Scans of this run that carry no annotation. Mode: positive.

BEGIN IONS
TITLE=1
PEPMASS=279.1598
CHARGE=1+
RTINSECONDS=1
149.0234 100
239.9210 10
229.9233 9
220.8886 5
260.8494 4
180.8934 4
158.9034 3
156.9479 3
END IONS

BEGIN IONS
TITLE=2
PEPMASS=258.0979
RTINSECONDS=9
240.1185 100
241.1530 70
216.0444 40
213.0178 38
111.1214 30
150.1037 22
89.0217 20
184.1508 19
129.1439 16
174.1657 16
119.0557 12
238.0381 12
98.0909 11
END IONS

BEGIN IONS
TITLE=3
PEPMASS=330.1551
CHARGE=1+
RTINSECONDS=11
210.9929 100
245.0338 71
186.0291 63
313.1095 53
312.1329 35
165.0012 30
295.0378 27
286.9797 26
272.1451 25
270.0282 24
271.1105 24
187.0476 24
253.0542 19
288.9435 18
END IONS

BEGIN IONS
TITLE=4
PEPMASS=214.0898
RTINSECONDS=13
196.0907 100
158.0959 64
197.1920 52
172.1722 47
88.0986 40
186.1153 32
195.1188 31
170.9538 23
100.1058 18
131.9336 18
154.1537 11
156.9681 11
155.1507 11
152.1694 10
END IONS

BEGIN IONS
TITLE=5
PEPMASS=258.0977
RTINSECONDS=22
241.2300 100
240.1531 95
217.1165 45
198.9618 26
185.9927 25
200.0311 16
197.0156 16
230.2133 15
216.0204 13
223.2621 10
143.1886 10
151.1958 8
241.9149 7
157.1641 6
END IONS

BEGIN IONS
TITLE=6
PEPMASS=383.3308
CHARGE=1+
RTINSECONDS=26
365.2044 100
284.9402 24
323.0347 22
163.1546 15
271.0563 11
299.0021 10
298.0905 9
366.1636 8
339.0471 7
247.2779 7
325.2669 7
239.1178 7
211.1366 6
283.3330 6
END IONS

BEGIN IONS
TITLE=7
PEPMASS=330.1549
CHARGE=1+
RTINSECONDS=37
210.8880 100
186.1409 81
312.3534 73
245.0222 62
313.1367 56
164.9792 32
288.8448 32
311.3469 24
272.1122 23
128.9992 23
258.1219 21
284.3049 19
287.7144 18
219.2367 17
END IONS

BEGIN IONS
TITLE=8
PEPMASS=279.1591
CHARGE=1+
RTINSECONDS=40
149.0233 100
229.9243 6
220.9715 4
220.8883 4
239.9216 4
END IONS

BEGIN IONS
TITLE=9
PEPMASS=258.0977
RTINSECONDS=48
240.2741 100
241.2273 70
86.0958 56
182.1888 45
99.1302 42
176.1526 35
187.1726 31
216.0864 30
200.1511 25
152.0138 23
115.0950 21
69.0813 21
186.1637 19
173.0698 16
END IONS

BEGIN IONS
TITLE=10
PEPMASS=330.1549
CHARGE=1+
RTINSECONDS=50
211.0446 100
311.7641 67
186.1279 60
244.9623 45
313.3072 43
272.3022 38
256.0831 18
207.1049 16
270.1270 16
271.1327 14
128.9812 14
320.8503 12
249.0424 12
248.0610 11
END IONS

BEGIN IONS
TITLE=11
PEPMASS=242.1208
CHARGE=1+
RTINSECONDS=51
224.0592 100
196.1885 36
181.9654 32
157.0820 20
184.1252 16
225.0835 13
200.9493 11
197.2245 10
81.0244 10
168.1006 10
200.1450 6
199.0193 5
180.8922 5
84.9918 4
END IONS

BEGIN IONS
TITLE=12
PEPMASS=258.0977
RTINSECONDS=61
241.1165 100
198.0871 80
190.2404 47
248.8506 47
149.0641 35
152.1860 27
177.9612 25
175.1992 25
93.0210 22
155.9946 20
197.1652 20
240.2231 20
183.9500 19
211.0926 19
END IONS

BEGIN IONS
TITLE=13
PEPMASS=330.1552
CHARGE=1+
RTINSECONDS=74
312.3688 100
210.9961 93
185.9622 64
245.0146 60
313.1490 54
311.3375 43
269.9087 36
197.2222 29
294.0346 23
165.0464 22
238.1979 21
313.9830 20
253.0691 18
270.7508 17
END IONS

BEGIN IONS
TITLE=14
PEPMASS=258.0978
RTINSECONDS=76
241.1184 100
216.8173 65
167.1839 50
186.1778 49
240.0875 43
197.9908 38
224.0916 35
178.0028 33
239.1888 32
172.8786 27
161.1881 25
227.7693 19
229.9963 12
129.0101 12
END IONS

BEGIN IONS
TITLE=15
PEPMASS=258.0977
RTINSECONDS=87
241.1281 100
240.0391 65
200.0538 53
214.7916 40
186.2146 27
175.1152 26
217.8964 16
183.0063 16
159.1880 11
116.1373 11
226.0396 10
230.2056 10
196.1849 10
234.7788 10
END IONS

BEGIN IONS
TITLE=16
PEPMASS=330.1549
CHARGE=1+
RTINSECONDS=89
211.0199 100
245.0318 62
313.1094 56
186.1601 53
312.2563 46
272.0673 24
271.1056 24
270.2308 22
295.1403 21
145.1005 19
142.9715 13
212.9820 11
253.0036 11
258.1650 11
END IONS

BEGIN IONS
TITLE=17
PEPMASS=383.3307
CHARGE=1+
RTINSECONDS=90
365.2661 100
284.9544 34
325.0929 19
322.9314 19
247.2635 18
298.9192 18
366.3214 14
253.3131 13
324.0051 8
337.2662 8
239.1880 8
301.0990 8
163.1192 7
341.0169 7
END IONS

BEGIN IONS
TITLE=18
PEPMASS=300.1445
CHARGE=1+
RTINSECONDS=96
283.1724 100
282.2411 71
240.2845 32
264.1758 30
168.1349 20
258.3143 19
256.0788 16
264.9902 14
241.1229 12
198.1577 12
242.1477 11
223.1700 9
274.0414 8
214.9683 8
END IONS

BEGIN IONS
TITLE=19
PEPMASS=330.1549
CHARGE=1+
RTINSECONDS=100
312.1557 100
313.2168 97
244.8735 76
211.1146 63
186.1900 61
272.1938 41
314.9347 40
302.2764 35
311.2414 34
232.9628 34
295.3000 29
248.1152 27
271.1156 23
241.0943 21
END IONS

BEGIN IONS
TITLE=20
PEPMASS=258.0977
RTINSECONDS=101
240.1051 100
241.0191 49
239.2132 23
217.0208 20
200.9555 19
183.1374 13
181.1752 13
214.0755 11
137.0984 10
215.9854 9
171.1662 9
224.0682 8
157.9482 8
186.0444 7
END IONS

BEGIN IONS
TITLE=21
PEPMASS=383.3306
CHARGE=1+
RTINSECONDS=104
365.2016 100
284.9100 34
322.9444 34
366.1558 16
324.9500 16
299.1446 16
239.2996 14
163.1919 14
157.0652 12
347.2163 11
309.2318 7
271.2370 7
283.3235 7
327.1187 6
END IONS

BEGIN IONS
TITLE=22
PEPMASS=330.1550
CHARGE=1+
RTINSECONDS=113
244.8624 100
211.0299 84
313.2386 72
271.1724 54
269.9114 53
312.1574 48
257.9757 39
186.0706 35
285.8899 26
207.0748 21
210.1076 18
129.0455 17
181.0204 16
272.2258 15
END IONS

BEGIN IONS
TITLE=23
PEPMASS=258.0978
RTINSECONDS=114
240.0309 100
241.1643 86
215.1376 63
216.9207 37
230.1243 26
106.0782 23
121.1137 18
89.0415 17
222.0503 17
216.0698 14
147.0460 12
186.1050 11
134.1177 8
122.9762 7
END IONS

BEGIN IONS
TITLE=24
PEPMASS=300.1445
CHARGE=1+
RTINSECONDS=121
282.3323 100
283.2751 66
240.8695 53
225.0309 20
236.1167 15
241.9882 14
215.0441 14
263.0069 12
171.0395 11
272.2924 8
226.2407 6
220.2069 6
199.2523 6
188.2434 5
END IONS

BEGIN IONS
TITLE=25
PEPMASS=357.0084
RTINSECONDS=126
310.9949 100
339.0323 55
296.9458 53
295.0163 43
310.0188 17
247.1038 14
313.0010 13
338.1100 11
296.1522 8
312.0600 6
265.2232 5
294.0226 5
240.9807 5
309.0819 4
END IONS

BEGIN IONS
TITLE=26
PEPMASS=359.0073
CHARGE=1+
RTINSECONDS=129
312.9749 100
341.0029 92
298.9762 51
296.9632 51
311.9600 31
314.9825 27
340.0271 26
298.1139 23
247.1086 14
295.9595 14
243.0612 11
342.2086 9
239.0589 9
339.0128 7
END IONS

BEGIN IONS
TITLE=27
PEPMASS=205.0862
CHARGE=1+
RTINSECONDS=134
160.0606 100
188.0706 32
END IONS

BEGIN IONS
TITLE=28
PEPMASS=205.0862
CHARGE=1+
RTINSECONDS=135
149.0779 100
188.1487 59
177.1316 19
163.9842 9
162.9346 6
137.0765 5
145.0322 5
178.1335 5
161.1166 5
END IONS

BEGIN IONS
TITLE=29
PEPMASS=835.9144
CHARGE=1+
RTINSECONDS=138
817.4485 100
737.9689 82
818.2950 42
791.9261 41
775.9220 37
799.7589 36
827.3461 32
354.9994 28
697.4648 26
620.0133 26
804.8151 25
735.5079 22
372.3281 19
355.9890 19
END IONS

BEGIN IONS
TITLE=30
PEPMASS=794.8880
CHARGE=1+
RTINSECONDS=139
777.7305 100
697.1088 11
751.1991 10
776.4207 9
677.2060 7
763.2592 5
543.0809 4
459.2179 4
785.3936 4
544.3807 3
END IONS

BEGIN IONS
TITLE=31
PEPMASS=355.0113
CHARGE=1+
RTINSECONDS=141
323.0918 100
337.2455 44
338.2177 16
336.1505 14
309.1085 10
223.0081 5
294.9934 5
228.1868 5
293.1721 5
279.2093 4
255.1273 4
311.2109 4
319.2074 4
103.1402 4
END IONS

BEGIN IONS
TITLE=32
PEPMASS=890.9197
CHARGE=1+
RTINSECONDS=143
777.9379 100
872.5085 90
777.2869 80
873.5150 78
677.2047 47
858.8637 34
854.6622 33
593.2077 25
591.3819 23
813.5278 23
621.3340 21
847.3771 20
517.2457 19
771.3312 19
END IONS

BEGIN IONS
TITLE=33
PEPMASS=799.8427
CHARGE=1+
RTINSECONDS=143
799.8420 100
413.9701 35
671.9294 16
753.8337 5
540.8756 5
627.9030 3
649.9475 3
412.9619 2
558.8873 2
505.0326 2
514.8616 2
601.9255 2
502.0051 2
431.9793 2
END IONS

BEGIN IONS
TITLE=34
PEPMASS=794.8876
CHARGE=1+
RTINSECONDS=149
777.2663 100
777.9274 95
386.1891 50
713.0198 48
710.0667 45
737.0639 44
733.1008 33
649.7505 28
763.2728 26
655.3346 22
772.3350 22
521.5623 19
751.0676 19
752.9872 18
END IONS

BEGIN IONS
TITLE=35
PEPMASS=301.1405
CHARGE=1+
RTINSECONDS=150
283.0592 100
255.1029 59
257.1310 35
284.1933 17
269.0930 17
245.2379 11
241.1153 7
219.0430 6
END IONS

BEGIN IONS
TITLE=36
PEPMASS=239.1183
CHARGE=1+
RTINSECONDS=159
133.0285 100
177.1014 51
194.0648 42
195.1467 36
221.1712 33
222.2266 8
207.1258 7
181.1911 6
END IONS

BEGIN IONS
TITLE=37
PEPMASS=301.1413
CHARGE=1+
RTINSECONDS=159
283.1876 100
241.1305 26
284.1635 22
282.1954 14
240.1255 13
269.1196 10
245.1618 7
242.1264 6
255.2174 5
219.1164 4
END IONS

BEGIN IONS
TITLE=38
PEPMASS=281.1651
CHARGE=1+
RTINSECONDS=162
263.1573 100
104.9618 86
264.2283 37
246.2179 22
245.2090 20
249.1337 13
207.0374 13
206.0423 13
198.9880 12
239.1248 11
205.2504 9
221.1595 9
165.1391 8
223.1070 7
END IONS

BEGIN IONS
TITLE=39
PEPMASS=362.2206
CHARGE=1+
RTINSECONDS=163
261.0867 100
362.2179 78
319.2531 12
218.1078 11
344.2363 5
END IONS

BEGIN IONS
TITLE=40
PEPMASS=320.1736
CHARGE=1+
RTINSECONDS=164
302.1327 100
277.1432 12
303.2349 12
261.0571 11
END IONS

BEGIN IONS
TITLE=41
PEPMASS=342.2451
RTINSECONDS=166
240.1213 100
241.1244 100
342.2449 28
239.1178 25
128.9536 3
END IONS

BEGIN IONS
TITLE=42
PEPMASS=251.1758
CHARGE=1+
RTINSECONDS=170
117.0809 100
130.0620 91
175.1363 86
86.0983 56
58.9817 47
233.2286 30
193.1677 23
135.0385 15
128.9927 5
115.1286 3
END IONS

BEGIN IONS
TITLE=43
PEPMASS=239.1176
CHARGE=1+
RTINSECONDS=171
194.1690 100
195.2095 62
221.1933 18
133.0556 16
222.2357 13
179.1007 12
207.2608 10
177.0730 6
END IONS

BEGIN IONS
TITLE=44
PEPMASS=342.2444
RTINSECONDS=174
241.1243 100
240.1211 86
342.2444 29
239.1177 19
END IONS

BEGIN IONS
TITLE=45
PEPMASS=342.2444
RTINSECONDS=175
240.0627 100
239.1358 37
241.0529 26
END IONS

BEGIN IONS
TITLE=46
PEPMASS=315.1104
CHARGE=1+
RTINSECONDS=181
255.1443 100
297.2022 36
256.2060 22
243.2043 19
85.1172 17
283.0577 13
187.1470 11
153.1331 9
287.1350 7
296.3689 6
269.2525 5
298.1179 4
242.2900 4
271.2326 3
END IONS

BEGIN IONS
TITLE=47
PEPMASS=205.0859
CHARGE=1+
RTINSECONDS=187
205.0895 100
164.9203 88
178.9604 19
188.0698 14
162.1282 12
145.1004 11
181.1330 11
172.8816 8
END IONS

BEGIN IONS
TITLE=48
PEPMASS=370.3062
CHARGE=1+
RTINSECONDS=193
334.2912 100
352.2374 73
353.1597 65
243.1869 47
175.1862 42
284.9759 41
312.1529 39
215.2281 32
306.9427 25
247.2355 25
189.1908 24
311.0672 24
161.0457 24
273.2842 22
END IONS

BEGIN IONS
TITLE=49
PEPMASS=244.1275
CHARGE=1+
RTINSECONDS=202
170.0545 100
188.0650 42
244.1277 33
169.0611 3
END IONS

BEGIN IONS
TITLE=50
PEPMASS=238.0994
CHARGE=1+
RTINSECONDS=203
165.9744 100
167.0200 94
182.0136 66
220.0985 58
221.0988 36
139.0200 23
196.0103 18
168.0932 16
193.1227 10
210.1086 7
180.1287 5
179.1068 5
184.1476 4
202.1816 4
END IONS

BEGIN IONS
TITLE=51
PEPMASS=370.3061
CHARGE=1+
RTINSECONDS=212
334.2266 100
352.1162 26
353.1883 18
312.0692 11
284.9530 11
135.1141 8
243.1695 7
335.2022 7
161.1713 6
273.2856 6
162.1653 6
233.2693 6
147.1654 6
234.2188 6
END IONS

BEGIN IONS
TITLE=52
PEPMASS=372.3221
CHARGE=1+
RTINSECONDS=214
334.2351 100
128.9535 35
186.0578 29
115.0937 12
287.1584 9
260.8797 9
296.7362 8
339.4102 8
283.2855 7
276.2090 7
172.1708 6
END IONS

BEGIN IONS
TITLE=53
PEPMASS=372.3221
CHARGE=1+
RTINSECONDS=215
334.3061 100
354.2930 65
355.3293 41
336.1435 27
296.3419 24
356.1046 24
312.0670 23
314.0023 21
287.0341 21
259.2744 12
315.0526 12
330.9637 11
295.1936 10
291.2582 10
END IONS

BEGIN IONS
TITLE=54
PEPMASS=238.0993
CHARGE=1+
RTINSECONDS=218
219.2022 100
220.1633 70
221.1622 68
206.1981 19
197.1826 18
138.1400 18
189.1790 17
181.2044 13
105.1402 9
167.1864 9
196.0249 8
162.0659 6
137.1142 6
109.1430 6
END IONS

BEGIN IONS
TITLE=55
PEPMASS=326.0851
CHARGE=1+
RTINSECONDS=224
308.1780 100
307.2343 43
309.1802 29
290.2102 17
170.1943 9
193.1422 8
172.1231 6
291.1891 5
254.2632 5
263.0844 5
266.1377 4
240.9753 4
171.1042 4
226.1478 4
END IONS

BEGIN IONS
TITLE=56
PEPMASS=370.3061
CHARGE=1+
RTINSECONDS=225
334.2115 100
352.0955 27
243.2499 16
353.1590 15
203.2591 12
161.1410 11
312.1270 11
135.1451 10
147.1250 9
234.1714 9
260.2000 8
288.3288 8
287.3081 8
111.0892 7
END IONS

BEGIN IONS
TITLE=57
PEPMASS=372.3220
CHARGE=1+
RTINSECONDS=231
334.2354 100
186.0582 33
128.9532 23
372.3186 16
264.3281 8
186.7869 8
162.8520 8
146.1088 8
336.2525 8
351.3827 8
150.1614 7
196.8756 7
END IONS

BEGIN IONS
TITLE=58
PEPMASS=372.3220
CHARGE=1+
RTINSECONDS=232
334.2875 100
354.3212 50
355.3812 43
260.2314 25
314.1768 25
356.1909 22
313.0426 21
337.1394 20
336.3228 20
287.0766 18
312.1119 17
309.1297 16
331.1115 10
327.3429 9
END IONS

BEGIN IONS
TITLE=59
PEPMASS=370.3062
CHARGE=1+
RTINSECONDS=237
334.2293 100
353.1078 23
243.2643 15
351.9458 14
285.0745 14
288.3415 11
312.2112 11
233.2587 10
220.1042 10
257.1575 9
287.2683 8
332.2721 8
216.1728 8
294.2767 8
END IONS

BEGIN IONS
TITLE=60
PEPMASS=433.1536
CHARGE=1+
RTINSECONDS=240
377.0740 100
320.9653 42
415.2983 38
335.1582 30
279.0772 27
397.2953 26
416.3410 22
414.3145 19
396.3228 15
245.0105 13
215.1573 11
322.9364 9
388.1853 8
223.0860 8
END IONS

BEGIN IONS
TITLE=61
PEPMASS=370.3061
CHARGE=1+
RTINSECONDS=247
334.1817 100
352.1407 31
243.2016 25
314.1692 15
312.2750 13
353.3050 13
189.2250 13
215.1402 12
287.1734 12
204.1425 11
234.1906 11
190.0677 11
233.2623 11
288.2845 10
END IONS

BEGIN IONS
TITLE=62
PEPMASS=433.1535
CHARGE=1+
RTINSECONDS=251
377.0717 100
320.9827 33
279.0950 32
335.1501 27
415.3152 16
244.9658 13
215.1989 11
414.2861 11
396.3111 10
223.0410 10
397.3836 9
416.3078 7
271.1760 6
388.2879 4
END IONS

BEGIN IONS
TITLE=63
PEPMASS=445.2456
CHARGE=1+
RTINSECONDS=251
445.2429 100
341.0186 33
128.9532 32
427.3189 23
300.1442 21
346.9156 20
342.2262 18
189.9596 17
119.0562 16
145.1210 16
154.0622 16
177.1262 16
333.7364 16
94.0057 16
END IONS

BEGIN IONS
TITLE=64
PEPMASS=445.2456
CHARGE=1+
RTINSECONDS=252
429.0634 100
427.2073 67
445.2417 34
385.1064 17
428.4248 17
387.0900 15
362.9205 13
333.1895 12
426.4052 11
314.9733 11
409.4101 8
413.3829 8
436.9936 7
403.2452 6
END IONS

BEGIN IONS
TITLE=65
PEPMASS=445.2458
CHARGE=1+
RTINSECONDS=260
429.1781 100
427.2929 72
428.2715 35
409.3491 25
333.1500 23
400.8894 22
362.9426 19
387.1190 18
426.3936 17
385.1401 17
399.2669 11
403.0327 11
196.9653 10
329.1190 10
END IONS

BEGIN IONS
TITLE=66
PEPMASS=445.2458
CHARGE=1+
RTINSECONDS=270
429.1196 100
427.3139 80
385.1596 29
387.0002 27
363.0412 24
389.1741 24
426.4969 20
428.2752 20
408.9256 15
413.3617 15
403.1685 13
373.1796 13
333.2345 12
399.3281 10
END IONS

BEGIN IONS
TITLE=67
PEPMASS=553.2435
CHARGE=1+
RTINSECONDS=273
495.2375 100
535.3020 15
492.9741 11
494.2332 5
449.3813 4
463.4138 4
534.3810 3
517.2182 3
END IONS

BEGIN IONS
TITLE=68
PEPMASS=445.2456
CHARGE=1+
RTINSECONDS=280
429.1461 100
427.1299 73
409.3838 30
363.0132 25
385.1561 21
333.0552 19
401.2027 16
389.1817 15
399.4101 14
387.2111 14
428.1395 14
360.3201 13
413.3734 11
357.2167 9
END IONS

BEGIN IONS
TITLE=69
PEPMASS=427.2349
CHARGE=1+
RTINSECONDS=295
315.2585 100
185.1532 62
269.1515 55
410.3384 38
409.3762 34
297.2200 23
203.1811 15
287.1140 13
391.0133 8
367.3454 7
338.2670 6
129.1265 6
408.7132 5
342.1133 5
END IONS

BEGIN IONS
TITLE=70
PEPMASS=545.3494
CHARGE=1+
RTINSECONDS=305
96.0805 100
164.9211 41
97.0838 39
211.0022 15
128.9528 9
227.0827 8
91.0994 5
523.4926 5
537.7939 5
217.7715 4
243.1955 4
260.3134 4
205.9705 4
126.8486 4
END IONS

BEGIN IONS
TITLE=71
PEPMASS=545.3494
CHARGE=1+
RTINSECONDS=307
527.2557 100
249.8130 98
485.2002 48
528.1215 47
487.3201 40
526.4030 37
486.4870 35
509.2430 30
536.2766 30
468.4470 28
318.3761 27
460.1519 23
518.8993 21
484.3701 20
END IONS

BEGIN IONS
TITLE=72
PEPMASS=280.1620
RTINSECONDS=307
263.2076 100
262.2314 48
245.1907 41
244.1766 18
206.0598 13
205.0124 6
261.3285 4
165.1432 4
184.1712 4
149.1657 4
170.1510 3
151.0809 3
END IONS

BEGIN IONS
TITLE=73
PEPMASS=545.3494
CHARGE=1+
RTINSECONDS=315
249.9474 100
527.2838 74
536.1600 45
526.6253 40
485.2014 39
486.2694 28
460.2552 21
425.3284 21
487.2355 19
509.3650 19
318.3525 18
489.1028 15
501.2340 14
462.0960 13
END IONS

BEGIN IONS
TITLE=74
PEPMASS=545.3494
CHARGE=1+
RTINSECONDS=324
527.3613 100
485.1612 64
526.5813 43
249.7717 32
487.2923 32
488.2247 24
486.1768 21
314.2415 20
528.2878 19
489.2130 18
357.3864 15
460.1631 15
517.4590 15
508.8337 14
END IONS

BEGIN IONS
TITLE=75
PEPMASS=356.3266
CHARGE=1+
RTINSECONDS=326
318.2169 100
339.2218 93
338.2645 89
297.2105 52
311.2255 42
287.1433 38
319.2416 33
237.7741 26
296.2042 23
221.2370 21
268.9432 21
256.1536 18
137.0646 18
250.2659 17
END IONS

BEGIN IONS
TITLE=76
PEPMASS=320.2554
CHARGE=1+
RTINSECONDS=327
320.2541 100
263.0224 16
264.0324 6
301.2646 1
302.3187 1
END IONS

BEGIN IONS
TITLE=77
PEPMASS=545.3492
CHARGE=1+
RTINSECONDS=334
487.1714 100
527.3341 98
484.9228 63
184.1021 61
345.1502 58
486.3323 48
526.5505 45
266.0523 43
488.3335 39
257.1368 35
386.2173 34
528.9796 31
227.1573 28
536.5043 28
END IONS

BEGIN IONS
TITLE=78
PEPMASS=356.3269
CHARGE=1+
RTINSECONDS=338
338.2904 100
318.2999 58
339.2611 53
296.3245 39
311.3362 21
298.1006 16
301.0396 15
314.1951 15
320.2524 12
281.1939 11
299.1328 11
314.9992 11
312.2961 10
309.3300 10
END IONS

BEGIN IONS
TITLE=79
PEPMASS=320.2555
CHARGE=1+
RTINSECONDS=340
263.0619 100
264.0221 36
END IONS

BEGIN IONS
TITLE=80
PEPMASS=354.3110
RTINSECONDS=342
318.2968 100
337.3260 72
336.2830 31
335.3531 30
296.2937 18
279.1607 17
253.1887 16
267.1140 16
280.3518 15
175.1084 11
312.0424 9
115.1205 7
319.2280 7
309.3193 6
END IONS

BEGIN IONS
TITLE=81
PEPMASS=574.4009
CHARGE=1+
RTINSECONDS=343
556.5447 100
488.3615 41
557.4560 39
555.6547 24
487.3162 22
514.4255 10
455.1700 10
320.1865 7
516.4156 6
539.5427 6
565.0441 5
538.2350 5
502.0927 5
529.4120 5
END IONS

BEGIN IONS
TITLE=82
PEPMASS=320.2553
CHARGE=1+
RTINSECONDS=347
263.0736 100
264.0330 33
END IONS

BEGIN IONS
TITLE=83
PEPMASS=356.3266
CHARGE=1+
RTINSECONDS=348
338.2502 100
318.2073 81
339.2620 54
298.3176 28
296.2206 27
315.1552 23
297.3065 22
309.3358 16
348.2943 16
199.1102 13
320.3901 13
328.3523 11
281.0677 11
286.1657 10
END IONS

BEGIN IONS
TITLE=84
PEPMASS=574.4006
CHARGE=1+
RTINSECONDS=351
556.5048 100
488.3311 37
555.5061 35
557.5141 31
455.2579 18
514.2767 14
538.3197 14
276.9952 13
516.0854 13
320.3433 10
539.3678 9
385.3259 9
334.2535 8
492.2515 7
END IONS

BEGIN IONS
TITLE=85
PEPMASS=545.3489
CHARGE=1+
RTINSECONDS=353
526.3900 100
527.4453 34
266.1411 16
184.1821 14
484.1928 10
524.3182 8
483.2739 6
487.5065 6
525.5362 6
186.1230 6
318.9105 6
419.2330 5
185.0782 5
529.4410 4
END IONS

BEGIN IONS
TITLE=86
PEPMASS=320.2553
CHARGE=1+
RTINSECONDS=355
263.0452 100
264.0293 35
END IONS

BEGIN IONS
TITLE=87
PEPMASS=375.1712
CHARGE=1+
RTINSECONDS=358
319.1094 100
375.1723 61
263.0469 49
END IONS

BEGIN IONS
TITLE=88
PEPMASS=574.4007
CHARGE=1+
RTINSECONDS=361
556.3971 100
488.2007 86
487.3518 81
555.5042 30
557.4543 26
515.2928 20
538.4315 18
455.2615 17
528.5517 16
499.3587 16
480.9406 15
566.0073 13
511.2074 12
482.0389 11
END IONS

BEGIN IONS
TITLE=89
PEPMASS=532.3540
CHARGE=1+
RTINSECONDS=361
375.1719 100
431.2344 84
487.2969 30
532.3550 6
319.1084 5
END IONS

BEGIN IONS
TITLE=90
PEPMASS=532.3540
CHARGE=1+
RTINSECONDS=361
487.2594 100
431.1877 23
END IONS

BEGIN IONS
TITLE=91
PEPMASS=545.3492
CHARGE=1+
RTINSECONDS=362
484.1714 100
266.2133 51
527.4797 41
455.1750 39
526.4694 34
227.0933 24
463.3047 23
345.1902 21
488.1464 14
219.0968 13
153.0096 13
228.0689 11
473.1869 11
385.4248 11
END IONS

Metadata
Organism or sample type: Homo sapiens
Preparation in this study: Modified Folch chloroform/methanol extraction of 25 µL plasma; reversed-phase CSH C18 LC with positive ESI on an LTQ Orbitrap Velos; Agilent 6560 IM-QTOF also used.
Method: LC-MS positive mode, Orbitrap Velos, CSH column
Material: plasma
Extract: modified Folch chloroform/methanol
Project: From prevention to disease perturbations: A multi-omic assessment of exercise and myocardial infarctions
